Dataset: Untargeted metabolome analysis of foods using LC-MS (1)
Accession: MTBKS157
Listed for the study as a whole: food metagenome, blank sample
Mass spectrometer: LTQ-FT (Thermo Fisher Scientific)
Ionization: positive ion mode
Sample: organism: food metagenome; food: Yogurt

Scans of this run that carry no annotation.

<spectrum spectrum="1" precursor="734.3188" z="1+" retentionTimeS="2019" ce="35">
<x>244.991 246.163 374.146 375.971 439.206 457.236 458.186 474.223 568.068 569.286 585.653 586.296 587.188 603.234 604.271 681.557 690.791 698.089 699.311 700.355 706.829 716.477 717.444 718.423 722.294 723.299</x>
<intensity>0.105 0.047 0.036 0.032 0.036 0.179 0.111 0.051 0.095 0.076 0.200 0.357 0.217 0.281 0.342 0.068 0.037 0.032 0.161 0.120 0.119 0.661 1.000 0.046 0.048 0.044</intensity>
</spectrum>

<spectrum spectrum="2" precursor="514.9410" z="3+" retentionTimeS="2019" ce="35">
<x>357.275 594.087 594.956 699.229 700.068</x>
<intensity>0.074 0.325 0.057 1.000 0.139</intensity>
</spectrum>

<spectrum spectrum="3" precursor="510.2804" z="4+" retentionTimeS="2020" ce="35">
<x>598.988 630.384 631.044 635.954 636.568 796.370 1968.046</x>
<intensity>0.064 0.098 0.049 0.087 1.000 0.090 0.035</intensity>
</spectrum>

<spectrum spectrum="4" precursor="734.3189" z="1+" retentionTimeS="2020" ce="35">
<x>245.163 356.140 374.226 456.500 457.301 458.196 474.236 475.204 558.532 568.109 569.258 585.523 586.276 587.264 603.291 604.274 654.283 698.432 699.338 700.338 706.824 716.493 717.416 718.319 722.889 723.967</x>
<intensity>0.101 0.037 0.059 0.043 0.160 0.109 0.050 0.040 0.040 0.117 0.085 0.117 0.408 0.272 0.208 0.267 0.062 0.042 0.081 0.081 0.100 0.514 1.000 0.060 0.148 0.033</intensity>
</spectrum>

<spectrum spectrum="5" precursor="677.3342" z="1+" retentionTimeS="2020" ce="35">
<x>316.092 413.178 431.149 463.243 464.257 484.174 494.264 502.309 503.411 512.245 513.260 530.259 531.355 659.368 660.383</x>
<intensity>0.041 0.087 0.079 0.119 0.030 0.075 0.062 0.144 0.037 0.638 0.184 1.000 0.235 0.161 0.066</intensity>
</spectrum>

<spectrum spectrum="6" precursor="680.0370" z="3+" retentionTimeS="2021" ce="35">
<x>316.253 444.289 531.177 569.121 592.692 598.650 627.144 630.777 636.483 637.320 641.257 668.487 787.835 796.083 796.745 798.231 799.258 813.716 853.345 854.069 854.878 862.330 863.289 888.314 897.347 898.320 944.743 945.727 953.873 954.752 1898.594 1937.712 1957.688 1972.392 1985.455 1992.506</x>
<intensity>0.080 0.138 0.099 0.122 0.057 0.062 0.239 0.474 0.799 0.069 0.061 0.126 0.117 0.250 0.421 0.830 0.291 0.065 0.252 0.181 0.073 0.391 0.097 0.098 0.457 0.135 0.054 0.085 1.000 0.539 0.084 0.124 0.078 0.059 0.058 0.059</intensity>
</spectrum>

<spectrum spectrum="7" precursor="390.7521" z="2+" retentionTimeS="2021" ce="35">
<x>244.112 341.252 440.340 537.410 553.455 634.545</x>
<intensity>0.575 0.374 0.391 1.000 0.042 0.035</intensity>
</spectrum>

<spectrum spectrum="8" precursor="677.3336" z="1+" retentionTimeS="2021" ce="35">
<x>316.200 413.133 431.226 463.226 484.212 485.282 494.279 502.303 512.241 513.222 530.231 531.348 641.321 659.355 660.406</x>
<intensity>0.040 0.084 0.076 0.112 0.055 0.040 0.065 0.110 0.635 0.175 1.000 0.232 0.035 0.144 0.049</intensity>
</spectrum>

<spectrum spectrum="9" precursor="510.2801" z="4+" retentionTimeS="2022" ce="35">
<x>598.730 630.686 635.948 636.561 796.069 796.803 1953.325 1969.060 1969.867 1980.927 1984.337 1991.805 1994.054</x>
<intensity>0.074 0.131 0.102 1.000 0.042 0.052 0.059 0.030 0.082 0.041 0.120 0.032 0.032</intensity>
</spectrum>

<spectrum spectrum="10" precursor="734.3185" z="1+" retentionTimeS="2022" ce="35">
<x>245.189 246.253 356.161 357.106 373.877 457.174 458.218 474.223 475.267 550.414 558.174 559.166 568.168 569.210 585.447 586.249 587.274 603.378 604.292 650.862 654.316 681.375 682.476 695.314 698.398 699.328 700.284 706.544 716.601 717.424 718.454 720.617 722.608</x>
<intensity>0.124 0.039 0.048 0.039 0.095 0.179 0.144 0.046 0.031 0.053 0.035 0.041 0.065 0.132 0.111 0.426 0.354 0.337 0.349 0.042 0.030 0.033 0.032 0.048 0.037 0.125 0.109 0.064 0.741 1.000 0.050 0.040 0.091</intensity>
</spectrum>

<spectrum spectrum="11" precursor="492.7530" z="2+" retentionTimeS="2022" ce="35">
<x>147.061 419.665 461.311 483.921 524.401 567.201 638.451 739.439 820.522 838.477</x>
<intensity>0.054 0.031 0.123 0.201 0.111 0.033 0.091 0.051 0.038 1.000</intensity>
</spectrum>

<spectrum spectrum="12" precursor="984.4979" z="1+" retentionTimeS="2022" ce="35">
<x>524.370 638.348 703.355 721.357 722.440 739.386 800.492 802.378 803.402 820.480 821.419 838.541 966.527 967.578</x>
<intensity>0.056 0.067 0.044 0.065 0.031 0.078 0.100 0.088 0.078 0.526 0.215 1.000 0.160 0.104</intensity>
</spectrum>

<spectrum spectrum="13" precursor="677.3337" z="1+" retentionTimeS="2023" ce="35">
<x>316.153 413.176 431.245 463.233 484.170 485.234 494.225 502.294 503.428 512.237 513.237 530.265 531.269 641.344 659.345 660.361</x>
<intensity>0.033 0.085 0.076 0.129 0.066 0.031 0.073 0.117 0.034 0.689 0.176 1.000 0.271 0.036 0.170 0.055</intensity>
</spectrum>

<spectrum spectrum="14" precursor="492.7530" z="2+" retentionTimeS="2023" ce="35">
<x>146.942 419.723 461.286 483.947 524.323 638.443 739.500 820.444 821.521 838.437</x>
<intensity>0.062 0.032 0.092 0.221 0.166 0.088 0.048 0.049 0.033 1.000</intensity>
</spectrum>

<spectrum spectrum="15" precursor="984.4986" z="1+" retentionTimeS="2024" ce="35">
<x>524.419 551.311 638.490 703.333 721.482 739.416 782.622 800.531 802.458 803.558 820.483 821.559 838.457 897.644 966.490 967.502</x>
<intensity>0.052 0.034 0.064 0.042 0.053 0.085 0.030 0.081 0.087 0.047 0.490 0.187 1.000 0.048 0.117 0.113</intensity>
</spectrum>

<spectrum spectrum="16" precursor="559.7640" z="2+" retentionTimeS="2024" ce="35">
<x>274.072 377.294 395.216 413.311 459.240 472.091 501.156 505.441 523.229 524.083 532.357 537.439 541.760 550.001 550.894 585.370 642.348 647.349 660.383 789.587 790.496 845.448 858.551 917.492 971.517</x>
<intensity>0.035 0.054 0.096 0.074 0.529 0.176 0.031 0.047 0.116 0.054 0.068 0.036 1.000 0.073 0.058 0.047 0.094 0.160 0.689 0.049 0.031 0.208 0.042 0.088 0.286</intensity>
</spectrum>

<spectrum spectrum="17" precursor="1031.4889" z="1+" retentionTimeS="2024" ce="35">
<x>385.245 459.288 482.276 537.214 555.364 560.386 573.347 651.244 662.411 698.518 735.435 771.308 822.417 827.580 830.419 840.507 845.424 848.417 856.346 866.439 884.441 977.736 995.398 1013.466</x>
<intensity>0.030 0.611 0.048 0.032 0.043 0.044 0.104 0.052 0.062 0.080 0.045 0.097 0.039 0.044 0.120 0.060 0.699 0.616 0.038 0.649 1.000 0.043 0.262 0.256</intensity>
</spectrum>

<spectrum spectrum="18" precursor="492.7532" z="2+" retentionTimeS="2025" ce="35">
<x>146.916 411.209 461.299 483.968 524.285 638.300 739.386 820.544 821.510 838.450</x>
<intensity>0.041 0.039 0.104 0.224 0.150 0.066 0.051 0.051 0.034 1.000</intensity>
</spectrum>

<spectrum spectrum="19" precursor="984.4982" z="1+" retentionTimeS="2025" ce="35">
<x>437.356 524.297 551.447 654.390 721.343 739.455 800.431 802.433 803.418 820.496 821.422 838.451 948.478 966.557 967.621</x>
<intensity>0.032 0.058 0.034 0.031 0.066 0.107 0.132 0.073 0.065 0.500 0.190 1.000 0.036 0.119 0.106</intensity>
</spectrum>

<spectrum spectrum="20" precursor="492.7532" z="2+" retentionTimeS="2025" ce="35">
<x>147.000 461.317 484.092 524.324 638.477 739.408 821.467 838.442 839.585</x>
<intensity>0.073 0.109 0.249 0.166 0.092 0.040 0.043 1.000 0.374</intensity>
</spectrum>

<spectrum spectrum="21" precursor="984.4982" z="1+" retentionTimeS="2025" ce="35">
<x>524.582 551.482 636.461 638.375 704.512 721.430 722.462 739.442 740.403 800.380 801.462 802.526 803.481 804.508 820.493 821.514 822.475 838.484 839.551 966.549 967.571 968.527</x>
<intensity>0.046 0.031 0.037 0.070 0.038 0.067 0.056 0.107 0.036 0.108 0.058 0.084 0.075 0.032 0.400 0.379 0.078 1.000 0.400 0.101 0.221 0.051</intensity>
</spectrum>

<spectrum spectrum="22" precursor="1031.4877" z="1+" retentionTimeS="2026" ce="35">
<x>459.337 482.313 537.244 555.343 560.428 573.301 651.381 662.327 680.328 698.395 735.368 771.552 827.421 830.346 840.512 845.521 848.454 866.508 884.481 977.421 995.381 1013.474</x>
<intensity>0.624 0.045 0.031 0.078 0.043 0.146 0.054 0.041 0.037 0.091 0.048 0.048 0.081 0.117 0.038 0.758 0.688 0.753 1.000 0.032 0.285 0.231</intensity>
</spectrum>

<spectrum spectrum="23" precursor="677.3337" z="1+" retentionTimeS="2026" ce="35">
<x>316.049 413.130 431.266 463.229 484.239 494.257 502.295 512.272 530.249 641.395 659.347</x>
<intensity>0.039 0.094 0.083 0.129 0.070 0.107 0.129 0.775 1.000 0.051 0.191</intensity>
</spectrum>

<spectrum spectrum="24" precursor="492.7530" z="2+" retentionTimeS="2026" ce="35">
<x>146.984 461.230 484.027 524.333 525.359 638.348 739.490 820.503 838.466 839.541</x>
<intensity>0.046 0.110 0.276 0.146 0.036 0.047 0.032 0.039 1.000 0.282</intensity>
</spectrum>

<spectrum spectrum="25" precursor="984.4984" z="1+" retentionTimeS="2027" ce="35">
<x>437.271 524.297 551.452 638.393 654.203 704.468 721.389 722.430 739.370 740.335 800.413 801.476 802.416 803.434 804.526 810.389 820.506 821.456 822.587 838.465 839.491 966.531 967.560 968.529</x>
<intensity>0.040 0.063 0.030 0.047 0.034 0.039 0.045 0.037 0.092 0.040 0.103 0.059 0.075 0.121 0.046 0.033 0.471 0.411 0.087 1.000 0.497 0.128 0.202 0.062</intensity>
</spectrum>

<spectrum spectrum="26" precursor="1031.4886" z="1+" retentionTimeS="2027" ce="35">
<x>459.336 500.378 555.253 560.471 573.428 647.360 650.693 651.436 662.268 668.304 680.102 686.410 698.413 735.400 771.408 809.464 822.428 827.443 830.575 838.455 840.546 845.532 848.430 866.467 884.452 977.699 995.455 1013.517</x>
<intensity>0.654 0.043 0.069 0.081 0.093 0.041 0.061 0.039 0.049 0.035 0.040 0.035 0.073 0.059 0.053 0.036 0.066 0.044 0.076 0.035 0.036 0.841 0.761 0.695 1.000 0.040 0.267 0.195</intensity>
</spectrum>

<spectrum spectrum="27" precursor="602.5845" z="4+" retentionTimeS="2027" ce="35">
<x>500.821 559.253 566.388 684.682 704.857 745.447 754.778 1942.218 1966.537 1973.626 1980.981</x>
<intensity>0.033 0.147 0.076 0.162 0.050 0.032 1.000 0.099 0.044 0.033 0.042</intensity>
</spectrum>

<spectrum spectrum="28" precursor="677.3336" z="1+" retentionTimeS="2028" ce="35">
<x>316.085 413.189 431.280 463.208 484.222 494.403 502.378 512.229 530.269 659.438</x>
<intensity>0.040 0.115 0.100 0.121 0.084 0.094 0.128 0.762 1.000 0.207</intensity>
</spectrum>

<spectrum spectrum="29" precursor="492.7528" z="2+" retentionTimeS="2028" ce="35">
<x>146.974 419.872 461.211 484.060 524.349 638.363 739.494 820.562 821.606 838.468 839.469</x>
<intensity>0.054 0.032 0.118 0.293 0.147 0.067 0.046 0.051 0.036 1.000 0.324</intensity>
</spectrum>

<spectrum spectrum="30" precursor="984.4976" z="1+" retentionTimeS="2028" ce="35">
<x>524.358 638.375 654.391 721.390 722.391 739.418 740.477 800.474 801.456 802.446 803.545 820.476 821.496 822.482 838.482 839.557 966.478 967.489 968.627</x>
<intensity>0.062 0.051 0.032 0.061 0.037 0.105 0.031 0.102 0.036 0.067 0.087 0.460 0.342 0.095 1.000 0.422 0.109 0.173 0.045</intensity>
</spectrum>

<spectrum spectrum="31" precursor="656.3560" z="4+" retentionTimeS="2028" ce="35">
<x>500.887 613.113 620.079 756.401 812.342 826.471 1924.126 1976.130 1994.889</x>
<intensity>0.062 0.220 0.100 0.265 0.120 1.000 0.034 0.090 0.032</intensity>
</spectrum>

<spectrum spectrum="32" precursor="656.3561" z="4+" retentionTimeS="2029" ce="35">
<x>500.859 613.176 620.004 756.533 812.042 812.662 826.519 1976.785 1985.124</x>
<intensity>0.038 0.204 0.083 0.243 0.052 0.050 1.000 0.138 0.060</intensity>
</spectrum>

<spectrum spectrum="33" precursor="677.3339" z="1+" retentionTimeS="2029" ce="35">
<x>316.144 413.141 431.259 463.314 484.160 494.225 502.287 512.204 530.258 641.277 659.308</x>
<intensity>0.046 0.094 0.109 0.122 0.082 0.101 0.153 0.785 1.000 0.048 0.183</intensity>
</spectrum>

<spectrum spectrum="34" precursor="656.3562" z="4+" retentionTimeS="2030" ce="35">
<x>500.904 613.131 620.052 756.437 812.271 826.482 1962.542 1990.132 1996.816</x>
<intensity>0.052 0.175 0.086 0.200 0.095 1.000 0.070 0.036 0.138</intensity>
</spectrum>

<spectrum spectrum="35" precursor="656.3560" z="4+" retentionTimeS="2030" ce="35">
<x>500.954 613.148 620.045 756.465 812.359 820.825 826.567 1825.418 1999.315</x>
<intensity>0.050 0.173 0.082 0.227 0.083 0.031 1.000 0.044 0.030</intensity>
</spectrum>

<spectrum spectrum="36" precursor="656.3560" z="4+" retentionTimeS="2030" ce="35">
<x>500.918 532.343 547.644 613.044 620.034 646.546 756.354 812.021 826.337 1960.114 1988.957</x>
<intensity>0.052 0.048 0.058 0.172 0.061 0.040 0.250 0.071 1.000 0.054 0.035</intensity>
</spectrum>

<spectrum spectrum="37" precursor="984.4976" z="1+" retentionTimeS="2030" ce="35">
<x>524.379 525.407 638.425 639.396 704.447 722.436 723.429 739.329 740.489 801.463 802.508 803.464 804.573 820.750 821.557 822.552 823.537 838.609 839.516 840.509 950.539 967.467 968.516 969.461</x>
<intensity>0.034 0.044 0.031 0.046 0.041 0.065 0.033 0.038 0.081 0.124 0.043 0.083 0.102 0.112 0.468 0.301 0.062 0.207 1.000 0.285 0.035 0.133 0.195 0.032</intensity>
</spectrum>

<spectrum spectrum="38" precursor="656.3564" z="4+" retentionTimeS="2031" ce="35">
<x>500.991 613.083 620.175 756.405 812.234 826.480 1994.892</x>
<intensity>0.073 0.201 0.085 0.253 0.086 1.000 0.045</intensity>
</spectrum>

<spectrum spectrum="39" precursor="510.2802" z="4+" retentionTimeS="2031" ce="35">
<x>598.643 630.374 636.390 637.586 796.245 1964.406 1994.038</x>
<intensity>0.079 0.157 1.000 0.031 0.105 0.050 0.040</intensity>
</spectrum>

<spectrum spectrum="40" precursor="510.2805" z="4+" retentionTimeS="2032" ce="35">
<x>501.657 598.650 627.000 630.375 636.286 637.178 796.236 1938.532 1943.723 1962.593 1985.684 1993.110</x>
<intensity>0.033 0.095 0.036 0.155 1.000 0.033 0.086 0.032 0.072 0.073 0.077 0.077</intensity>
</spectrum>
